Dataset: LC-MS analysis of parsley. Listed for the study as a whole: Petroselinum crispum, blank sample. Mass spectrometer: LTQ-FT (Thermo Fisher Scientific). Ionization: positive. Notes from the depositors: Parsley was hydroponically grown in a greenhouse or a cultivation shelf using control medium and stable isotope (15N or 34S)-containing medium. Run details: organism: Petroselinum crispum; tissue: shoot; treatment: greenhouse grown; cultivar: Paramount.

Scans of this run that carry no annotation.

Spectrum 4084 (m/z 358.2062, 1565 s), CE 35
m/z,I(rel) [%]
132.9614,3.21
151.0136,100.00
196.0472,5.32
312.3135,4.21
312.9795,12.24
340.2985,3.09

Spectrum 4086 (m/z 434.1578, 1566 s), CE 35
m/z,I(rel) [%]
162.0145,7.54
178.9612,46.07
202.1646,3.72
272.0439,3.17
287.0819,88.09
305.0766,26.49
308.0259,100.00
359.1486,9.92
416.2469,5.06

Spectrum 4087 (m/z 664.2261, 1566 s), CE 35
m/z,I(rel) [%]
210.9744,31.81
219.9898,5.97
228.9940,5.55
254.8747,22.11
264.7821,40.45
286.9332,11.71
299.8091,7.64
305.7510,5.92
306.8779,33.15
322.9443,22.66
360.9915,5.76
364.1660,40.75
364.7772,100.00
402.9649,10.91
419.1505,7.45
436.6630,5.73
437.5160,12.79
438.8817,28.52
446.8336,7.36
448.4241,5.72
454.6968,25.56
459.4747,5.67
460.4943,14.27
472.3091,8.34
475.1628,9.77
497.2588,5.68
520.2404,7.21
542.1204,20.73
590.1782,10.26
592.2130,5.99
592.8605,5.69
619.9716,8.07
627.3472,8.31
628.4286,51.76
645.3390,13.35
646.2639,13.77

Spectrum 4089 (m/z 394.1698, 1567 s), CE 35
m/z,I(rel) [%]
132.9707,3.17
136.9959,7.74
146.9637,12.33
179.0618,12.43
180.9557,9.11
196.9043,100.00
229.0500,9.75
232.0730,6.05
237.0360,5.11
246.8116,8.22
261.2444,4.07
265.0599,7.97
311.0759,3.08
323.0620,7.00
340.1892,4.96
340.9388,14.18
350.0807,3.18
358.0324,28.47
358.7758,53.42
371.1716,3.91
376.1310,18.63
384.7015,4.69

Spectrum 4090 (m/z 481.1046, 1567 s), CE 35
m/z,I(rel) [%]
352.0956,100.00
463.1687,6.77

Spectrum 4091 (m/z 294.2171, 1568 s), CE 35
m/z,I(rel) [%]
206.1077,5.30
220.0977,19.90
237.1889,11.83
249.1174,3.64
277.1167,100.00

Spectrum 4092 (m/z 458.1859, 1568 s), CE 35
m/z,I(rel) [%]
145.0403,3.21
162.9863,13.29
295.9863,3.44
302.9149,6.99
320.0087,11.18
320.8775,95.61
326.2169,17.70
337.8704,3.28
338.8733,100.00
422.3572,12.81
440.1562,20.36
440.9224,7.00

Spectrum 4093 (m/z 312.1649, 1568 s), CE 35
m/z,I(rel) [%]
134.0581,6.85
134.9181,16.85
152.0515,7.70
278.8086,12.94
295.9617,20.76
296.8347,100.00

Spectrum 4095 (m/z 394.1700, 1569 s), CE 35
m/z,I(rel) [%]
146.8569,6.13
179.0594,34.77
180.9049,15.67
196.9643,100.00
229.0746,5.55
232.1742,10.40
247.0861,26.46
262.9590,3.81
265.1623,7.41
301.1802,3.53
308.3066,3.44
310.8981,8.02
316.2243,3.27
323.1788,8.42
340.7669,24.34
350.3128,5.59
356.9911,4.12
358.2655,42.60
358.9856,18.08
364.3315,3.10
365.6827,4.46
375.9905,28.59
377.2621,11.18
381.9909,4.94
384.3470,4.97
385.3771,3.10

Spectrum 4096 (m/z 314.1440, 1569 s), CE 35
m/z,I(rel) [%]
134.9958,18.20
152.0271,8.81
279.0587,7.57
295.8109,18.24
296.8398,100.00

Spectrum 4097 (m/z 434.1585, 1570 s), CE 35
m/z,I(rel) [%]
161.9793,10.19
178.9292,42.55
202.1259,3.08
272.1178,3.85
287.1146,98.24
305.1833,25.02
308.1090,100.00
359.1459,9.11
416.1443,5.18

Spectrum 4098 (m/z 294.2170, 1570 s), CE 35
m/z,I(rel) [%]
206.1634,7.67
220.1130,24.93
237.1920,11.90
249.0861,4.97
277.1835,100.00

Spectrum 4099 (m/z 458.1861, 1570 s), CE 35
m/z,I(rel) [%]
162.9247,14.20
210.0905,4.88
284.8783,8.74
320.2530,22.18
320.9790,72.66
326.1459,19.84
338.2710,22.36
338.9457,100.00
376.9508,3.41
378.9916,3.52
414.2863,4.19
422.3412,6.94
438.6699,3.01
440.2401,30.03
441.1002,4.04

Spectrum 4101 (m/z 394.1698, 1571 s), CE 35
m/z,I(rel) [%]
137.1100,3.88
147.1053,3.41
178.9874,17.54
180.9929,10.83
197.0084,100.00
204.2273,3.03
228.9868,5.40
232.0935,12.50
247.0752,12.12
265.0978,4.73
319.2289,4.79
323.1169,7.02
339.1880,3.08
340.1295,6.33
340.7921,4.44
348.1133,4.05
358.0944,41.99
358.8481,50.24
376.1207,11.93
384.7556,8.29

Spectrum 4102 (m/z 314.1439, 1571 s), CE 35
m/z,I(rel) [%]
134.0789,11.00
134.9473,15.60
151.9970,15.80
278.8699,7.99
295.6781,7.67
296.6883,100.00

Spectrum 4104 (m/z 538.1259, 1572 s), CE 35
m/z,I(rel) [%]
231.0635,4.32
306.1360,3.56
307.2372,4.47
308.0941,10.89
319.0248,4.82
334.0176,26.34
335.0705,47.12
336.0217,100.00
409.0665,17.66
410.0511,40.41
411.0797,83.06
521.1719,6.48
522.1721,13.77

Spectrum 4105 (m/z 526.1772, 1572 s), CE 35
m/z,I(rel) [%]
188.0381,14.44
207.1108,5.44
232.9217,11.80
249.2250,4.98
287.3046,10.85
296.3014,7.23
300.2925,100.00
322.8611,14.76
328.2097,12.07
333.9198,18.42
336.3787,8.92
340.9391,10.41
350.2881,26.44
361.1768,4.61
363.1074,24.62
364.1677,87.60
394.0202,8.09
397.1791,19.84
406.2529,8.16
435.7512,16.60
442.3718,13.10
455.5444,11.64
466.9064,22.61
472.2789,13.54
479.7053,6.79
490.3199,23.47
502.8569,5.79
507.6577,38.62
508.4888,48.66
509.2055,12.60
514.9016,11.52

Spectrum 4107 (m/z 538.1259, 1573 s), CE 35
m/z,I(rel) [%]
231.0417,4.83
233.1473,4.03
306.0413,3.71
308.0515,11.80
318.2964,3.07
319.1384,4.95
334.0652,34.94
335.2498,52.25
336.0611,100.00
409.1738,14.89
410.0767,37.74
411.0881,91.06
521.2189,5.47
522.1682,13.66

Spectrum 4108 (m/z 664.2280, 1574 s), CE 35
m/z,I(rel) [%]
211.1209,4.65
217.0225,5.10
228.7965,7.15
255.0240,4.15
264.9859,31.59
266.9601,4.10
269.2323,13.45
273.0981,6.73
274.1454,4.53
287.0900,7.98
304.3141,8.59
306.8262,47.14
322.7851,23.06
324.6579,7.24
364.6562,100.00
401.8580,4.33
408.3206,4.16
438.7397,23.58
445.1688,3.97
454.7395,20.79
459.8656,9.75
460.9585,6.70
477.4935,6.83
495.6614,9.06
496.5519,22.42
506.1464,6.48
512.2276,6.59
523.9786,20.46
542.1841,5.22
592.7210,4.38
610.6484,6.81
628.2741,42.92
628.9974,29.05
646.2296,11.63

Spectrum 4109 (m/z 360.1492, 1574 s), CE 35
m/z,I(rel) [%]
132.1397,4.39
144.0325,5.30
144.8227,9.21
151.0231,41.77
152.0219,29.93
153.0507,19.85
154.1674,8.05
166.0418,10.38
179.8587,4.06
180.9917,22.46
198.0719,100.00
200.2498,18.97
213.0867,5.41
225.9191,13.17
226.9215,5.99
238.0344,25.29
239.0181,10.79
243.0045,8.82
247.1840,20.28
253.0394,6.99
275.2760,4.73
283.1035,8.44
288.9452,24.66
295.8909,23.02
298.2765,22.81
305.2668,6.04
306.9975,19.43
313.9748,15.10
314.6869,11.13
316.2085,15.58
324.9348,98.54
339.0311,5.07
341.1954,24.93
342.0972,88.18
342.7895,54.59
351.1315,18.52

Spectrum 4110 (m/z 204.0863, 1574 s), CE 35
m/z,I(rel) [%]
60.0124,41.41
85.0042,10.13
95.8631,10.28
96.9071,3.05
113.9612,33.25
125.8910,40.65
126.9617,8.09
138.0257,14.05
144.1273,33.84
145.0688,32.32
149.9767,4.90
156.0885,14.42
158.1178,15.22
161.9270,3.53
163.0271,56.59
167.9885,64.06
176.1147,4.35
181.0245,13.13
185.9985,100.00
187.1160,20.25

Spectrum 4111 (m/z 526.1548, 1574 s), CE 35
m/z,I(rel) [%]
188.1249,6.37
202.1087,8.25
214.1245,6.95
230.2075,19.21
274.2052,11.58
291.8791,5.64
300.1159,36.47
304.0727,11.72
310.1312,9.85
327.1517,5.22
346.3198,5.22
349.0020,8.20
349.9737,100.00
360.1570,6.96
361.3412,23.83
363.0551,11.13
364.1587,73.68
379.0569,20.23
393.8599,33.23
396.9634,11.63
400.8239,46.24
405.0361,13.42
406.3268,17.08
409.9686,5.26
430.9096,15.16
431.9707,13.88
436.3059,29.71
453.1597,25.88
457.2306,6.09
467.0674,13.51
472.0070,15.05
481.9479,6.96
490.0161,20.91
491.8693,11.61
508.1163,75.78
516.7307,36.01

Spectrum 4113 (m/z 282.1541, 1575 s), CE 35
m/z,I(rel) [%]
84.9559,5.07
163.0128,7.80
199.8333,4.35
229.0621,100.00
246.2745,4.08
246.9743,16.94
264.1371,12.34
265.0853,4.34
265.9799,3.17

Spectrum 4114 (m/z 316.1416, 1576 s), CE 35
m/z,I(rel) [%]
135.0903,4.64
136.0712,5.04
168.8698,3.01
187.1961,3.23
197.0364,17.29
227.0166,11.35
235.0773,4.07
248.1918,3.57
251.1216,8.72
263.0658,25.95
270.1257,3.22
272.0533,3.91
273.2083,3.07
279.9383,9.03
280.9326,11.76
298.0674,100.00
298.9341,52.69
307.3785,3.15

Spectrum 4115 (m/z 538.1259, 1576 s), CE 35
m/z,I(rel) [%]
231.0511,3.99
308.0748,11.79
319.1149,4.86
333.9708,15.42
335.1696,23.23
336.0448,100.00
409.0707,7.64
410.2892,20.28
411.0446,79.10
522.1893,12.67

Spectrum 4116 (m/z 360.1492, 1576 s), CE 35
m/z,I(rel) [%]
116.0081,6.38
128.9303,5.31
133.9141,5.36
142.1493,9.53
151.0778,31.62
151.9879,32.52
153.0891,22.71
180.1154,5.34
181.1024,24.57
183.2109,6.06
189.0660,11.42
198.1067,64.40
227.1494,28.52
235.2493,5.07
238.2732,8.47
247.2915,11.13
250.0201,16.47
267.9811,18.59
270.3077,24.43
275.8103,7.46
296.3039,6.48
298.0897,35.82
300.0564,5.29
302.8314,11.10
312.2889,6.87
313.7028,13.33
314.3422,5.72
315.1274,16.50
316.0128,7.48
317.0528,7.93
322.0919,9.55
323.9648,22.23
324.9392,21.19
342.1322,100.00
342.9714,33.15
351.3961,17.19

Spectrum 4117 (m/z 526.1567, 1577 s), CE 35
m/z,I(rel) [%]
169.9620,6.16
187.8853,6.51
202.0055,15.92
219.0744,3.86
244.0202,3.50
249.1831,3.49
254.8875,8.03
266.9693,8.29
300.1039,44.31
305.8419,3.50
326.9532,4.18
332.3453,8.01
340.3554,7.98
346.3575,7.62
347.3431,5.54
349.1821,11.87
350.1693,100.00
359.8929,3.84
361.2273,4.19
362.1329,4.41
364.1937,86.08
389.7293,10.38
391.2629,8.32
393.8416,4.14
397.2354,5.58
398.9843,5.48
402.9334,4.54
428.1736,3.88
455.0749,7.68
466.1902,6.54
480.3294,25.90
488.7837,11.11
490.4180,16.65
508.1890,63.38
508.9350,14.58

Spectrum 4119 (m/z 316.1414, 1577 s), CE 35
m/z,I(rel) [%]
154.0474,6.58
197.0731,11.22
203.1003,6.62
227.0201,9.04
250.9653,6.82
263.1294,32.06
270.1177,4.91
271.1155,3.18
273.2578,3.57
280.0824,6.46
280.9193,16.82
298.2672,100.00
299.0825,21.56

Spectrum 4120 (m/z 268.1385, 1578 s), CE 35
m/z,I(rel) [%]
89.0214,23.52
135.9675,48.39
151.0079,4.54
151.9762,8.52
169.9984,20.64
179.9984,3.96
182.1072,3.22
190.0939,4.15
192.0078,5.61
194.0692,3.87
196.8790,17.31
208.1797,5.97
212.0640,5.92
215.1735,8.58
222.1363,21.50
232.2839,14.78
232.9284,76.27
240.1448,7.65
250.1876,95.36
250.9576,100.00
252.8555,6.05

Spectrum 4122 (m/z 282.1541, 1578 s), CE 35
m/z,I(rel) [%]
84.9936,5.68
162.8704,10.21
199.9500,3.28
228.8885,100.00
236.1245,6.84
246.9726,12.08
264.1174,9.92
264.9389,7.73
